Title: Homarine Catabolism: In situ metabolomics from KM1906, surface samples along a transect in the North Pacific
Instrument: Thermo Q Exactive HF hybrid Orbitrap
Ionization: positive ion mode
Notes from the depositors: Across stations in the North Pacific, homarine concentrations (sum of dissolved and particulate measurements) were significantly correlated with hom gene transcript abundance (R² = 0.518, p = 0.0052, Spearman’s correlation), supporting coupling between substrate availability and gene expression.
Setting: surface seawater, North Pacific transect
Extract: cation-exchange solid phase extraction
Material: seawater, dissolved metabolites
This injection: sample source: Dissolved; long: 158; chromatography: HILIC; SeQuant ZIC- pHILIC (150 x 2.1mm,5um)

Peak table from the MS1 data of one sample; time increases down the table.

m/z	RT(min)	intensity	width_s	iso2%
181.015	4.57	1.8e4	21	-
258.170	4.58	1.9e4	24	-
157.061	4.58	1.6e4	34	-
153.066	4.60	2.1e4	33	-
381.384	4.60	1.7e4	11	-
229.199	4.60	1.6e4	11	-
401.887	4.61	2.1e4	23	-
314.147	4.61	2.0e4	75	-
126.128	4.61	1.7e4	10	-
318.301	4.61	1.6e4	9	-
188.128	4.63	2.2e4	10	-
340.348	4.63	1.9e4	33	-
130.109	4.63	1.7e4	12	-
198.055	4.64	2.0e4	40	-
356.279	4.66	2.6e4	49	-
227.296	4.66	1.7e4	7	-
86.055	4.66	1.6e4	15	-
350.326	4.66	1.5e4	27	-
194.063	4.66	1.5e4	11	-
246.134	4.67	2.7e4	37	-
218.936	4.67	2.0e4	11	-
152.071	4.67	1.7e4	5	-
432.238	4.67	1.5e4	13	-
273.089	4.69	8.4e4	35	-
156.991	4.69	1.7e4	54	-
438.379	4.70	1.7e4	11	-
469.938	4.70	1.5e4	7	-
98.045	4.72	7.4e4	11	-
165.057	4.72	2.6e4	26	-
212.033	4.72	2.5e4	51	-
209.013	4.72	2.4e4	85	-
213.094	4.72	1.9e4	32	-
170.118	4.72	1.8e4	35	-
208.170	4.72	1.8e4	21	-
316.188	4.72	1.8e4	22	-
192.123	4.72	1.6e4	10	-
235.080	4.74	1.9e4	11	-
63.064	4.74	1.9e4	6	-
137.071	4.74	1.8e4	30	-
166.086	4.74	1.5e4	8	-
141.047	4.75	3.6e4	29	-
357.098	4.75	2.9e4	84	-
186.008	4.75	2.3e4	30	-
97.992	4.75	1.8e4	72	-
302.306	4.75	1.8e4	14	-
552.871	4.75	1.7e4	6	-
164.971	4.75	1.6e4	8	-
256.072	4.75	1.5e4	6	-
105.045	4.77	3.5e4	85	-
273.254	4.77	2.0e4	9	-
104.107	4.77	1.8e4	44	-
275.176	4.77	1.6e4	10	-
98.045	4.78	8.1e4	4	-
100.052	4.78	7.4e4	23	-
190.069	4.78	1.9e4	12	-
142.004	4.78	1.9e4	17	-
273.976	4.80	2.4e4	31	-
132.121	4.80	2.1e4	23	-
165.139	4.80	2.1e4	14	-
139.112	4.80	1.7e4	16	-
69.045	4.81	5.5e4	17	-
137.057	4.81	4.5e4	6	-
73.040	4.81	2.8e4	13	-
150.027	4.81	2.4e4	41	-
106.066	4.81	2.4e4	32	-
105.070	4.81	2.2e4	11	-
134.097	4.81	2.1e4	5	-
128.144	4.81	1.9e4	11	-
127.075	4.81	1.8e4	31	-
239.128	4.81	1.8e4	18	-
533.281	4.81	1.5e4	10	-
100.058	4.83	9.1e4	27	-
107.061	4.83	4.6e4	17	-
84.057	4.83	3.6e4	8	-
86.097	4.83	3.6e4	9	-
123.055	4.83	3.1e4	24	-
113.071	4.83	2.4e4	30	-
84.081	4.83	2.2e4	14	-
150.128	4.83	2.2e4	11	-
135.067	4.83	2.1e4	12	-
141.983	4.83	1.8e4	46	-
208.181	4.83	1.7e4	70	-
382.877	4.83	1.6e4	14	-
318.028	4.84	3.1e4	26	-
110.072	4.84	3.0e4	7	-
388.212	4.84	2.9e4	66	-
109.076	4.84	2.5e4	104	-
145.061	4.84	2.3e4	25	-
190.061	4.84	2.3e4	16	-
95.801	4.84	1.8e4	20	-
416.373	4.84	1.7e4	11	-
84.045	4.84	1.7e4	17	-
288.253	4.84	1.6e4	7	-
246.243	4.84	1.6e4	30	-
104.037	4.84	1.6e4	17	-
172.884	4.86	2.6e4	14	-
119.061	4.86	2.6e4	18	-
68.050	4.86	2.5e4	36	-
227.292	4.86	2.4e4	41	-
225.135	4.86	2.3e4	43	-
120.081	4.86	2.2e4	11	-
147.055	4.87	8.5e4	24	-
136.062	4.87	6.5e4	27	-
330.957	4.87	4.8e4	16	-
146.081	4.87	4.8e4	40	-
203.045	4.87	4.6e4	22	-
178.986	4.87	3.8e4	45	-
164.047	4.87	2.9e4	35	-
70.041	4.87	2.9e4	14	-
214.050	4.87	2.5e4	8	-
136.051	4.87	2.2e4	12	-
154.061	4.87	1.9e4	23	-
141.091	4.87	1.8e4	14	-
148.039	4.87	1.7e4	56	-
98.045	4.89	9.9e4	12	-
101.062	4.89	7.7e4	28	-
128.071	4.89	7.1e4	44	-
199.049	4.89	2.1e4	41	-
251.985	4.89	2.0e4	47	-
160.133	4.89	1.7e4	28	-
212.165	4.89	1.6e4	7	-
146.060	4.89	1.6e4	18	-
244.118	4.89	1.5e4	9	-
149.117	4.89	1.5e4	25	-
126.055	4.90	1.7e4	8	-
108.045	4.90	1.7e4	13	-
127.063	4.92	4.6e4	18	-
117.103	4.92	2.2e4	29	-
193.095	4.92	1.8e4	6	-
213.077	4.92	1.7e4	5	-
306.181	4.92	1.7e4	21	-
101.079	4.92	1.7e4	16	-
146.064	4.93	8.7e4	27	-
145.040	4.93	3.8e4	37	-
153.066	4.93	2.1e4	11	-
208.170	4.93	1.7e4	6	-
179.064	4.93	1.6e4	23	-
213.094	4.93	1.6e4	13	-
520.355	4.95	7.1e4	21	-
216.020	4.95	2.3e4	17	-
356.280	4.95	2.3e4	28	-
346.025	4.95	2.2e4	19	-
182.118	4.95	2.2e4	37	-
302.305	4.95	2.1e4	23	-
126.075	4.95	2.1e4	37	-
160.023	4.95	1.8e4	21	-
126.092	4.95	1.8e4	32	-
275.176	4.95	1.6e4	7	-
167.082	4.95	1.5e4	8	-
217.061	4.97	5.1e4	48	-
173.129	4.97	1.9e4	10	-
183.149	4.97	1.7e4	22	-
275.277	4.97	1.6e4	23	-
147.055	4.98	5.7e4	16	-
191.111	4.98	3.0e4	59	-
126.066	4.98	2.3e4	55	-
154.119	4.98	2.3e4	6	-
358.234	4.98	2.2e4	8	-
123.941	4.98	2.1e4	15	-
199.054	4.98	2.1e4	22	-
288.947	4.98	2.0e4	23	-
456.884	4.98	1.6e4	14	-
148.993	5.00	3.6e4	22	-
382.130	5.00	2.4e4	9	-
240.232	5.00	1.9e4	6	-
182.081	5.00	1.7e4	24	-
197.129	5.00	1.6e4	9	-
257.056	5.01	2.1e4	35	-
111.081	5.01	1.9e4	9	-
425.267	5.01	1.8e4	13	-
138.091	5.01	1.6e4	7	-
316.285	5.01	1.6e4	23	-
190.069	5.01	1.6e4	16	-
304.175	5.03	1.8e4	4	-
312.229	5.04	3.3e4	26	-
300.998	5.04	3.0e4	16	-
100.040	5.04	2.6e4	34	-
125.096	5.04	2.1e4	22	-
288.113	5.04	1.8e4	65	-
237.066	5.04	1.8e4	11	-
218.211	5.04	1.7e4	21	-
182.027	5.04	1.7e4	14	-
334.310	5.04	1.7e4	16	-
192.944	5.06	5.9e4	19	-
200.128	5.06	2.9e4	52	-
214.050	5.06	2.7e4	9	-
131.043	5.06	2.6e4	18	-
371.327	5.06	1.7e4	22	-
261.144	5.06	1.6e4	9	-
227.212	5.06	1.6e4	19	-
115.087	5.06	1.6e4	22	-
469.939	5.06	1.5e4	6	-
362.900	5.07	2.0e4	19	-
187.050	5.09	7.0e4	36	-
153.077	5.09	1.8e4	8	-
394.352	5.09	1.7e4	13	-
142.004	5.09	1.6e4	13	-
485.865	5.09	1.6e4	9	-
124.039	5.10	8.8e4	28	-
135.096	5.10	4.7e4	7	-
277.922	5.10	3.3e4	22	-
404.032	5.10	3.1e4	27	-
227.201	5.10	1.9e4	38	-
154.123	5.10	1.9e4	27	-
208.935	5.12	2.1e4	20	-
170.154	5.12	1.7e4	18	-
214.061	5.14	5.3e4	17	-
208.191	5.15	1.7e4	13	-
240.077	5.15	1.7e4	17	-
456.883	5.15	1.7e4	9	-
180.102	5.15	1.6e4	13	-
246.243	5.15	1.5e4	11	-
381.384	5.17	1.6e4	12	-
319.055	5.18	4.9e4	36	-
114.067	5.18	3.6e4	30	-
206.045	5.18	2.2e4	19	-
71.069	5.18	2.2e4	21	-
427.108	5.18	1.8e4	25	-
143.083	5.20	9.0e4	6	-
193.095	5.20	1.5e4	14	-
281.056	5.21	1.8e4	23	-
382.877	5.21	1.7e4	12	-
226.211	5.21	1.7e4	7	-
113.060	5.21	1.5e4	8	-
125.096	5.21	1.5e4	9	-
135.097	5.23	1.0e5	9	-
199.049	5.23	2.0e4	18	-
117.066	5.24	2.1e4	39	-
278.903	5.24	1.7e4	6	-
84.058	5.26	2.8e4	34	-
166.086	5.26	2.2e4	12	-
105.070	5.26	1.9e4	9	-
133.084	5.27	4.0e4	26	-
98.090	5.27	3.1e4	5	-
151.112	5.27	2.0e4	17	-
117.111	5.29	2.5e4	14	-
140.082	5.29	1.7e4	10	-
88.022	5.29	1.6e4	7	-
200.968	5.29	1.5e4	19	-
180.040	5.31	3.0e4	36	-
116.053	5.31	2.5e4	23	-
181.108	5.31	2.2e4	18	-
136.100	5.31	2.1e4	24	-
129.102	5.31	2.0e4	21	-
136.112	5.31	1.8e4	21	-
228.123	5.31	1.8e4	7	-
89.060	5.32	2.4e4	20	-
186.185	5.32	2.3e4	43	-
235.081	5.32	2.1e4	14	-
206.045	5.32	2.1e4	9	-
98.090	5.34	4.9e4	5	-
391.961	5.34	2.6e4	31	-
161.096	5.35	5.5e4	324	-
243.055	5.35	2.6e4	29	-
230.045	5.35	2.6e4	16	-
420.332	5.37	4.2e4	25	-
151.097	5.37	2.4e4	21	-
193.095	5.37	2.0e4	12	-
111.056	5.38	9.2e4	35	-
134.090	5.38	7.7e4	32	-
354.099	5.38	3.6e4	31	-
438.379	5.38	2.2e4	16	-
95.019	5.38	2.0e4	57	-
394.353	5.38	1.9e4	11	-
358.234	5.40	2.4e4	23	-
239.128	5.41	2.0e4	10	-
226.160	5.43	6.8e4	7	-
180.096	5.43	5.8e4	23	-
151.091	5.43	4.8e4	37	-
198.128	5.43	3.4e4	23	-
324.217	5.43	3.3e4	56	-
255.111	5.43	3.0e4	55	-
79.042	5.43	2.6e4	13	-
147.081	5.43	2.4e4	24	-
399.891	5.43	1.7e4	6	-
182.109	5.44	5.1e4	24	-
141.510	5.44	4.2e4	6	-
356.280	5.44	2.4e4	10	-
140.985	5.44	1.9e4	5	-
105.034	5.44	1.8e4	44	-
274.274	5.46	8.6e4	285	-
98.091	5.46	8.3e4	7	-
132.066	5.46	3.8e4	31	-
191.111	5.46	2.7e4	10	-
156.029	5.46	2.6e4	17	-
137.048	5.46	2.3e4	16	-
382.877	5.46	2.1e4	9	-
204.066	5.46	2.1e4	7	-
384.403	5.47	4.7e4	10	-
228.232	5.47	4.4e4	101	-
384.359	5.47	4.0e4	84	-
225.066	5.47	3.7e4	18	-
680.480	5.47	3.4e4	18	-
181.109	5.47	2.6e4	15	-
334.310	5.47	2.6e4	10	-
67.030	5.47	1.8e4	6	-
98.097	5.49	1.1e5	112	-
214.061	5.49	5.2e4	15	-
147.084	5.49	4.8e4	42	-
141.162	5.49	4.6e4	11	-
278.903	5.49	3.7e4	10	-
97.051	5.49	3.4e4	27	-
110.072	5.50	3.7e4	12	-
140.986	5.50	3.1e4	7	-
208.170	5.50	2.7e4	18	-
155.118	5.50	2.4e4	68	-
340.348	5.50	1.8e4	31	-
71.069	5.52	2.8e4	16	-
399.109	5.53	3.6e4	31	-
141.509	5.53	3.6e4	9	-
120.056	5.53	2.7e4	8	-
144.927	5.53	2.7e4	8	-
235.081	5.53	2.6e4	15	-
219.047	5.53	2.5e4	60	-
101.079	5.53	2.2e4	7	-
262.144	5.53	2.2e4	106	-
75.094	5.53	2.2e4	82	-
144.087	5.55	3.7e4	9	-
123.056	5.56	2.7e4	11	-
215.088	5.58	4.7e4	8	-
536.166	5.58	3.1e4	9	-
140.143	5.58	2.5e4	8	-
109.076	5.58	2.1e4	10	-
359.205	5.58	2.0e4	8	-
424.264	5.59	5.5e4	125	-
133.106	5.59	3.1e4	15	-
360.181	5.61	3.3e4	45	-
84.081	5.61	2.0e4	11	-
186.197	5.62	2.1e4	15	-
98.091	5.64	1.1e5	25	-
200.133	5.64	7.0e4	27	-
119.061	5.64	6.1e4	28	-
101.108	5.64	3.8e4	23	-
136.103	5.64	3.6e4	22	-
224.071	5.64	3.1e4	34	-
69.045	5.64	2.8e4	15	-
123.960	5.64	2.5e4	19	-
106.053	5.65	4.2e4	34	-
227.284	5.65	4.0e4	42	-
78.035	5.65	3.0e4	26	-
179.064	5.65	2.1e4	11	-
114.055	5.65	1.9e4	8	-
128.143	5.65	1.8e4	5	-
113.035	5.67	3.2e4	6	-
96.077	5.67	3.0e4	30	-
218.937	5.67	2.8e4	10	-
313.143	5.68	9.0e4	564	-
128.131	5.68	8.0e4	10	-
141.510	5.68	6.0e4	9	-
140.640	5.68	5.3e4	33	-
396.917	5.68	4.6e4	24	-
91.042	5.68	4.1e4	18	-
243.055	5.68	2.4e4	15	-
302.306	5.68	2.0e4	6	-
151.097	5.70	2.4e4	25	-
159.030	5.71	1.8e4	10	-
144.927	5.73	3.2e4	7	-
166.086	5.73	2.5e4	6	-
84.058	5.73	2.3e4	10	-
144.087	5.74	4.0e4	12	-
167.045	5.74	3.4e4	16	-
244.264	5.74	3.2e4	43	-
93.045	5.74	3.2e4	39	-
316.188	5.74	2.5e4	15	-
60.058	5.74	2.4e4	5	-
97.992	5.74	2.3e4	7	-
123.892	5.74	2.2e4	7	-
173.130	5.76	3.4e4	7	-
248.164	5.76	2.7e4	72	-
475.298	5.76	2.6e4	8	-
227.288	5.76	2.6e4	21	-
339.088	5.76	2.6e4	6	-
68.050	5.76	2.3e4	5	-
126.055	5.78	3.8e4	12	-
62.044	5.79	1.7e4	26	-
340.349	5.81	2.4e4	22	-
245.981	5.81	2.0e4	13	-
204.066	5.82	3.1e4	17	-
71.069	5.82	2.6e4	26	-
89.060	5.82	2.4e4	31	-
212.033	5.82	2.1e4	24	-
188.128	5.82	1.8e4	8	-
191.164	5.84	3.5e4	26	-
198.128	5.84	2.5e4	68	-
286.213	5.84	2.5e4	54	-
175.140	5.84	2.2e4	29	-
183.169	5.84	2.0e4	13	-
62.037	5.84	1.7e4	10	-
258.279	5.85	1.8e4	13	-
358.201	5.87	5.7e4	76	-
128.054	5.87	2.5e4	40	-
312.229	5.87	2.4e4	34	-
209.013	5.87	2.0e4	79	-
164.054	5.88	4.8e4	28	-
332.186	5.88	3.5e4	47	-
133.105	5.88	2.3e4	90	-
114.105	5.88	2.1e4	66	-
122.060	5.88	2.0e4	18	-
384.146	5.88	1.8e4	19	-
188.071	5.90	3.6e4	41	-
